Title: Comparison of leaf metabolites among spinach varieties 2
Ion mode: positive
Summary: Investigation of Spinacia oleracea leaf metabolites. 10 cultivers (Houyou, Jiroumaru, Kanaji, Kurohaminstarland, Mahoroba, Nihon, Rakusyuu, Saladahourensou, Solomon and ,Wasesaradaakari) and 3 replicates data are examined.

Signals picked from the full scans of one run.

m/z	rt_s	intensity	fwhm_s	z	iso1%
327.628	1406	1.5e4	42	-	-
539.601	1408	2.5e4	60	-	-
249.207	1408	1.4e4	37	-	-
291.098	1409	2.8e4	7	-	-
455.192	1409	2.5e4	7	-	-
425.216	1411	3.7e4	12	-	-
460.651	1411	3.1e4	16	-	-
368.520	1411	3.0e4	9	-	-
325.165	1411	1.4e4	12	-	-
394.845	1418	3.8e4	38	-	-
611.288	1418	1.7e4	39	-	-
345.492	1418	1.4e4	44	-	-
460.657	1420	3.2e4	25	-	-
1124.678	1420	1.9e4	52	-	-
425.220	1422	3.9e4	16	-	-
394.849	1422	3.9e4	28	-	-
1105.536	1422	3.5e4	19	-	-
921.290	1422	3.2e4	45	-	-
1381.898	1422	3.1e4	58	-	-
469.354	1422	1.8e4	43	-	-
179.869	1422	1.5e4	58	-	-
614.218	1424	2.8e4	11	-	-
552.797	1424	2.3e4	7	-	-
269.800	1424	2.0e4	58	-	-
1097.715	1424	1.5e4	12	-	-
539.581	1425	1.8e4	64	-	-
215.843	1425	1.8e4	106	-	-
179.870	1425	1.7e4	56	-	-
381.036	1425	1.3e4	38	-	-
1123.675	1427	2.5e4	55	-	-
609.218	1429	3.3e4	7	-	-
810.386	1429	2.7e4	217	-	-
626.245	1429	2.0e4	18	-	-
425.205	1429	1.8e4	11	-	-
460.634	1429	1.3e4	11	-	-
1105.502	1431	2.2e4	14	-	-
541.282	1432	3.1e4	18	-	-
236.185	1434	2.6e4	37	-	-
266.233	1434	1.6e4	20	-	-
405.207	1434	1.5e4	61	-	-
469.354	1434	1.4e4	16	-	-
551.352	1434	1.3e4	15	-	-
614.188	1436	4.3e4	7	-	-
789.660	1436	3.6e4	16	-	-
921.266	1436	2.9e4	7	-	-
460.645	1436	2.6e4	20	-	-
690.995	1440	3.6e4	13	-	-
394.854	1440	3.0e4	21	-	-
789.705	1440	2.6e4	11	-	-
269.804	1440	2.1e4	91	-	-
614.231	1440	1.7e4	21	-	-
789.690	1442	3.7e4	29	-	-
425.225	1444	2.5e4	19	-	-
653.300	1444	2.4e4	19	3	100
368.530	1444	2.1e4	26	-	-
552.782	1448	4.3e4	18	-	-
394.849	1448	4.0e4	20	-	-
460.657	1448	3.3e4	20	-	-
502.530	1448	3.3e4	22	-	-
1148.476	1448	3.2e4	17	2	92
677.135	1448	2.9e4	15	-	-
368.526	1448	2.9e4	14	-	-
345.495	1448	1.9e4	15	-	-
1353.258	1448	1.9e4	13	-	-
1318.009	1448	1.7e4	12	-	-
339.072	1448	1.4e4	11	-	-
325.170	1448	1.4e4	16	-	-
815.274	1450	2.1e4	15	1	49
765.989	1450	1.7e4	15	3	111
947.343	1452	4.3e4	17	1	51
1015.195	1452	3.7e4	13	1	43
1370.285	1452	3.6e4	11	1	59
823.171	1452	2.5e4	8	-	-
485.108	1454	3.1e4	10	-	-
789.669	1454	3.0e4	8	-	-
266.233	1454	1.5e4	28	-	-
356.098	1454	1.4e4	19	-	-
690.943	1456	4.0e4	12	-	-
614.174	1456	3.8e4	14	-	-
789.653	1456	3.3e4	10	-	-
552.760	1456	3.1e4	16	-	-
425.204	1456	2.7e4	16	-	-
502.510	1456	2.5e4	18	-	-
368.511	1456	1.8e4	14	-	-
394.831	1458	2.5e4	21	-	-
789.638	1458	1.6e4	20	-	-
552.795	1460	4.4e4	20	-	-
394.859	1460	3.4e4	19	-	-
614.217	1462	4.5e4	14	-	-
789.701	1462	3.7e4	12	-	-
1105.555	1462	2.7e4	21	-	-
460.666	1462	2.6e4	14	-	-
269.804	1462	1.8e4	40	-	-
541.279	1464	3.1e4	25	-	-
215.843	1466	1.5e4	18	-	-
381.036	1466	1.5e4	40	-	-
552.786	1468	3.8e4	11	-	-
425.221	1468	2.9e4	26	-	-
789.682	1470	4.0e4	14	-	-
502.533	1470	3.2e4	17	-	-
